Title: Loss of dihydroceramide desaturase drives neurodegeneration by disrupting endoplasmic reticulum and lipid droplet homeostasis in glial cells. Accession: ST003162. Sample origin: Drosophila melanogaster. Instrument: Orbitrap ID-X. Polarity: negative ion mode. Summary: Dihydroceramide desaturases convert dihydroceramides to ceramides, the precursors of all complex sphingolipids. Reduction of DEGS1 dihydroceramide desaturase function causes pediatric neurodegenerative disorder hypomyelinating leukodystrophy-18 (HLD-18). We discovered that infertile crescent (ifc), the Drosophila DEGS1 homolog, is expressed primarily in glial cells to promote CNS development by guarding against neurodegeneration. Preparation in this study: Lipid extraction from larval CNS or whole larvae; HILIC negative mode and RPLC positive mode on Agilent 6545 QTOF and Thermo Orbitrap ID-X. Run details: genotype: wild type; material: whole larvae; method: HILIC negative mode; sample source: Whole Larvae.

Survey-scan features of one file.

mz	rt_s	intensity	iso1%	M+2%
172.063	303	1.4e4	-	-
134.061	303	1.0e5	-	-
206.046	303	7.6e4	14	-
98.025	303	4.5e4	-	-
160.040	303	2.1e4	-	-
106.041	303	1.2e4	-	-
237.125	303	1.2e4	-	-
99.045	303	1.2e4	-	-
93.009	304	1.5e5	-	-
201.071	304	2.5e4	-	-
188.035	304	2.5e4	-	-
132.046	304	1.4e4	-	-
383.122	304	1.8e5	-	-
223.073	304	1.6e5	13	-
173.488	304	8.6e4	-	-
202.072	304	6.7e4	-	-
222.098	304	3.5e4	-	-
250.094	304	2.7e4	-	-
208.062	304	2.4e4	-	-
147.033	304	2.1e4	-	-
157.052	304	1.9e4	-	-
107.050	305	8.2e4	-	-
183.074	305	5.3e4	-	-
217.049	305	2.5e4	-	-
284.268	305	2.2e4	-	-
100.040	305	2.0e4	-	-
146.025	305	1.9e4	-	-
106.042	305	1.6e4	-	-
144.046	305	1.4e4	-	-
108.046	305	1.2e4	-	-
88.040	305	1.2e5	-	-
91.022	306	1.1e5	-	-
360.130	306	4.5e4	-	-
148.040	306	2.9e4	-	-
205.062	306	1.9e4	-	-
683.354	306	1.4e4	-	-
370.141	306	1.2e4	-	-
241.012	306	2.0e4	-	-
180.100	306	1.7e4	-	-
179.968	306	1.6e4	-	-
285.046	306	1.5e4	-	-
146.082	306	1.7e5	7	-
180.096	306	1.5e4	-	-
162.049	306	1.4e4	-	-
76.970	307	1.1e5	-	-
180.141	307	1.7e4	-	-
101.024	307	1.2e5	-	-
187.109	307	5.4e4	-	-
346.117	307	1.6e4	-	-
130.041	307	1.3e4	-	-
83.025	308	6.8e4	-	-
371.136	308	3.8e4	-	-
320.092	308	3.0e4	-	-
160.062	308	2.6e4	-	-
103.040	308	2.5e4	-	-
544.230	308	2.1e4	-	-
159.030	308	1.3e4	-	-
299.077	308	1.2e4	-	-
121.029	308	2.5e4	-	-
180.085	308	2.2e4	-	-
132.067	308	1.5e4	-	-
137.024	309	5.6e4	11	-
182.075	309	4.1e4	-	-
302.136	309	1.3e4	-	-
350.048	310	8.9e4	11	9
180.082	310	1.4e4	-	-
363.022	310	1.2e4	-	-
122.878	310	3.3e4	-	-
296.942	310	2.6e4	-	-
91.022	311	1.2e5	-	-
112.052	311	6.5e4	-	-
128.035	311	1.7e5	-	-
188.068	311	2.0e4	-	-
209.067	311	1.8e4	-	-
293.099	311	1.7e4	-	-
274.049	311	1.3e4	-	-
91.030	312	4.2e4	-	-
181.064	312	3.8e4	-	-
371.137	312	1.2e4	-	-
115.059	312	2.8e4	-	-
173.489	312	1.3e4	-	-
217.119	313	2.9e4	13	-
122.878	313	2.9e4	-	-
141.021	313	2.8e4	-	-
89.025	313	1.7e5	-	-
88.041	313	8.9e4	-	-
157.052	314	1.9e4	15	-
114.936	314	2.1e4	-	-
167.021	315	9.3e4	-	-
154.947	315	1.4e4	-	-
128.035	316	1.6e5	-	-
91.022	316	1.1e5	-	-
141.021	316	2.9e4	-	-
112.052	316	6.1e4	-	-
97.041	316	4.9e4	-	-
91.030	316	4.4e4	-	-
175.025	316	2.5e4	-	-
93.001	316	2.5e4	9	-
161.046	317	7.9e4	-	-
166.054	317	6.7e4	-	-
309.109	317	4.7e4	13	-
172.958	317	1.5e4	-	-
253.093	317	1.4e4	-	-
114.936	317	2.6e4	-	-
157.052	317	2.1e4	-	-
98.025	318	3.4e4	-	-
141.021	319	2.6e4	-	-
397.116	319	2.4e4	-	-
369.120	320	3.6e4	16	-
242.052	320	2.7e4	-	-
283.030	320	2.0e4	-	-
93.010	320	2.0e5	-	-
360.129	320	1.8e5	12	-
239.077	320	5.8e4	-	-
97.041	320	4.3e4	-	-
121.041	321	1.9e4	-	-
168.043	321	1.5e4	-	-
161.046	321	1.8e5	-	-
123.902	321	4.0e4	-	-
91.022	322	1.0e5	-	-
83.014	322	1.4e4	-	-
215.033	323	2.0e5	6	28
114.936	323	3.0e4	-	-
149.045	323	3.0e4	-	-
95.014	323	2.4e4	-	-
141.017	323	1.8e4	-	-
87.009	323	8.5e4	4	-
125.011	323	3.9e4	-	-
249.022	323	1.8e4	-	-
79.957	323	1.6e4	-	-
271.004	323	1.3e4	-	-
131.035	324	1.2e5	-	-
366.108	324	1.1e5	-	-
167.021	324	1.1e5	-	-
153.017	324	1.5e4	-	-
125.007	324	1.8e4	-	-
119.035	325	1.5e5	5	-
91.022	325	1.1e5	-	-
337.077	325	9.5e4	13	-
112.052	325	6.8e4	-	-
85.029	325	4.2e4	-	-
145.051	325	2.4e4	-	-
90.028	325	1.9e4	-	-
126.012	325	1.2e4	-	-
83.014	325	1.3e4	-	-
312.937	325	1.2e4	-	-
304.071	326	4.2e4	-	-
547.170	326	3.3e4	-	-
79.957	326	1.4e4	-	-
128.035	326	1.8e5	-	-
471.071	326	9.3e4	15	-
141.031	326	1.5e4	-	-
207.051	326	1.3e4	-	-
130.087	327	1.2e5	-	-
91.022	327	1.1e5	-	-
76.970	327	9.2e4	-	-
83.025	327	6.3e4	-	-
149.045	327	3.9e4	-	-
85.030	327	3.8e4	7	-
134.047	327	3.5e4	-	-
126.003	327	4.8e4	-	-
141.021	327	2.9e4	-	-
346.042	328	5.0e4	-	-
173.488	328	2.3e4	-	-
202.065	328	1.8e4	-	-
547.172	328	1.8e4	-	-
99.020	328	8.1e4	-	-
202.057	328	1.2e4	-	-
116.072	329	6.4e4	-	-
132.020	329	1.4e4	-	-
96.970	329	1.4e4	-	-
88.040	329	1.7e5	-	-
123.902	329	6.3e4	-	-
222.062	329	6.1e4	6	-
91.030	329	4.8e4	-	-
114.936	329	4.0e4	-	-
98.025	329	3.6e4	-	-
202.057	329	2.2e4	-	-
597.158	329	2.1e4	-	-
346.036	329	1.6e4	-	-
472.075	329	1.3e4	-	-
128.035	329	1.9e5	-	-
131.035	329	7.2e4	-	-
202.069	329	3.4e4	-	-
202.086	330	3.4e4	-	-
202.067	330	2.7e4	-	-
96.960	330	1.8e4	-	-
171.078	330	1.7e4	-	-
181.060	330	1.3e4	-	-
227.202	331	5.3e4	18	-
130.931	331	4.4e4	-	-
173.489	331	3.3e4	-	-
147.030	331	2.1e4	-	-
894.101	331	1.4e4	-	-
130.087	331	1.5e5	-	-
119.035	331	1.3e5	-	-
249.055	331	9.2e4	12	-
202.084	331	5.2e4	-	-
424.033	331	5.2e4	-	-
134.047	331	4.6e4	-	-
119.025	331	3.6e4	-	-
225.186	331	2.9e4	-	-
103.040	331	2.6e4	-	-
110.940	331	1.4e4	-	-
347.053	332	1.4e5	-	-
283.264	332	1.2e5	-	-
298.114	332	9.0e4	-	-
123.902	332	6.4e4	-	-
597.158	332	4.9e4	-	-
96.977	332	3.4e4	-	-
114.936	332	3.3e4	-	-
116.035	332	2.8e4	-	-
359.119	332	2.4e4	-	-
86.515	332	1.7e4	-	-
133.041	332	1.4e4	-	-
77.014	332	1.4e4	-	-
96.009	332	1.3e4	-	-
307.115	332	1.2e4	-	-
178.051	332	1.7e5	-	-
74.025	332	1.4e5	-	-
91.022	332	1.3e5	-	-
76.970	332	9.0e4	-	-
116.072	332	6.9e4	-	-
250.093	332	6.8e4	-	-
180.060	332	5.6e4	-	-
149.046	332	3.7e4	-	-
141.021	332	3.6e4	-	-
125.900	332	2.9e4	-	-
155.002	332	2.6e4	-	-
116.934	332	2.5e4	-	-
368.037	332	2.0e4	-	-
86.514	332	1.6e4	-	-
253.218	332	1.5e4	-	-
124.040	332	1.2e4	-	-
119.035	333	1.3e5	-	-
202.072	333	6.6e4	-	-
87.009	333	6.0e4	-	-
117.019	333	4.1e4	-	-
90.010	333	3.8e4	-	-
157.052	333	2.7e4	-	-
715.103	333	2.3e4	-	-
201.071	333	1.8e4	-	-
201.125	333	1.7e4	-	-
82.030	333	1.7e4	-	-
245.093	333	1.4e4	-	-
74.991	333	1.4e4	-	-
279.233	333	1.3e4	-	-
199.171	333	1.2e4	-	-
160.062	333	3.4e4	-	-
281.249	333	2.9e4	-	-
534.105	334	1.7e4	-	-
596.120	334	1.4e4	-	-
83.025	334	6.2e4	-	-
352.064	334	3.8e4	-	-
499.152	334	1.2e4	-	-
88.041	334	1.3e5	-	-
130.087	334	1.3e5	-	-
99.020	334	7.9e4	-	-
346.045	334	5.7e4	-	-
159.031	334	1.3e4	-	-
102.056	335	4.6e4	-	-
132.929	335	2.0e4	-	-
346.069	335	2.8e4	-	-
170.046	335	1.3e4	-	-
124.007	336	1.2e5	-	-
95.980	336	5.1e4	-	-
134.047	336	3.4e4	-	-
309.109	336	1.7e4	-	-
131.035	336	7.2e4	-	-
171.006	336	1.9e4	-	-
267.073	337	6.7e4	12	-
90.010	337	2.9e4	-	-
144.067	337	2.8e4	-	-
161.045	337	1.9e5	-	-
87.009	337	5.9e4	-	-
91.030	337	3.5e4	-	-
125.899	337	1.9e4	-	-
257.078	337	1.5e4	-	-
333.059	337	1.4e4	-	-
547.171	337	1.3e4	34	-
88.040	338	1.1e5	-	-
123.902	338	6.1e4	-	-
130.041	338	1.3e4	-	-
167.021	339	1.4e5	-	-
87.009	340	7.3e4	-	-
293.099	340	6.9e4	11	-
275.089	340	3.4e4	14	-
95.980	341	3.7e4	-	-
203.067	341	1.9e4	-	-
99.009	341	1.0e5	-	-
87.009	341	8.4e4	4	-
131.046	341	2.8e4	-	-
493.111	341	1.2e4	-	-
131.035	342	1.1e5	-	-
168.028	342	6.2e4	-	-
653.141	342	2.5e4	26	-
167.021	342	1.1e5	-	-
152.534	342	7.5e4	-	-
125.024	342	5.0e4	-	-
83.014	342	1.3e4	-	-
306.064	342	1.2e4	-	-
653.142	343	3.1e4	-	-
231.062	343	2.1e4	-	-
74.033	343	1.6e4	-	-
119.035	345	8.4e4	-	-
149.045	345	2.0e4	-	-
88.041	345	1.9e5	-	-
161.045	345	1.0e5	-	-
87.009	345	6.9e4	-	-
315.081	345	4.7e4	-	-
306.087	345	2.8e4	-	-
173.489	345	2.3e4	-	-
179.056	346	1.8e5	-	-
99.009	346	1.5e5	4	-
148.050	346	8.9e4	-	-
307.074	346	2.7e4	-	-
309.076	346	1.9e4	-	-
331.555	346	1.9e4	-	-
117.017	346	5.1e4	-	-
272.089	346	4.9e4	10	-
147.043	346	3.6e4	-	-
153.532	346	1.5e4	-	-
167.021	347	1.3e5	-	-
76.970	347	8.0e4	-	-
635.145	347	1.7e4	29	-
217.083	347	1.4e4	-	-
148.053	347	1.2e4	-	-
143.035	347	2.0e5	-	-
613.162	347	1.1e5	22	11
328.058	347	4.1e4	-	-
665.122	347	1.6e4	26	-
288.066	347	1.5e4	-	-
91.030	348	3.9e4	-	-
261.073	348	3.1e4	-	-
173.488	348	2.6e4	-	-
323.028	348	1.4e4	-	-
146.049	348	7.4e4	-	-
664.120	348	7.6e4	24	5
653.142	348	1.9e4	-	-
146.052	348	1.4e4	-	-
71.014	349	1.4e5	-	-
613.163	349	7.7e4	-	-
99.009	349	8.8e4	-	-
189.088	349	7.1e4	-	-
116.072	349	4.3e4	-	-
146.051	350	1.9e4	-	-
114.020	351	4.9e4	-	-
130.051	351	1.5e5	-	-
146.050	351	3.7e4	-	-
115.004	351	1.4e4	-	-
91.022	352	7.7e4	-	-
190.018	352	1.6e4	-	-
171.078	352	1.3e4	-	-
110.072	353	1.2e5	-	-
358.032	353	4.5e4	10	-
117.022	353	2.6e4	-	-
328.059	353	2.2e4	-	-
173.489	353	2.1e4	-	-
156.030	353	1.8e4	-	-
352.064	353	1.3e4	-	-
362.994	353	1.2e4	-	-
91.022	353	8.8e4	-	-
116.072	353	4.0e4	-	-
521.120	353	2.6e4	-	-
174.036	354	1.9e4	-	-
89.037	354	1.8e4	-	-
174.037	354	1.7e4	-	-
155.059	354	7.0e4	9	-
76.970	354	6.2e4	-	-
112.040	355	7.8e4	-	-
132.030	355	5.1e4	-	-
521.121	355	4.8e4	19	-
331.113	355	2.1e4	17	-
323.097	355	2.0e4	-	-
243.099	355	1.7e4	-	-
102.056	355	9.4e4	-	-
118.041	355	3.6e4	-	-
402.005	355	3.3e4	-	-
108.057	355	2.1e4	-	-
110.072	356	1.7e5	-	-
91.022	356	8.7e4	-	-
109.041	356	1.4e4	-	-
137.036	356	7.8e4	-	-
155.059	356	7.4e4	-	-
136.052	356	4.8e4	8	-
91.030	356	3.3e4	-	-
336.087	356	1.2e4	25	-
176.044	357	6.3e4	7	-
97.041	357	3.0e4	-	-
91.022	357	8.6e4	-	-
171.006	357	8.3e4	-	-
112.052	357	5.7e4	-	-
154.066	357	4.7e4	16	55
411.166	357	2.3e4	-	-
88.043	358	1.3e4	-	-
331.114	358	2.0e4	-	-
91.030	359	3.2e4	-	-
358.034	359	1.3e4	-	-
93.010	359	1.8e5	-	-
148.040	359	1.8e4	-	-
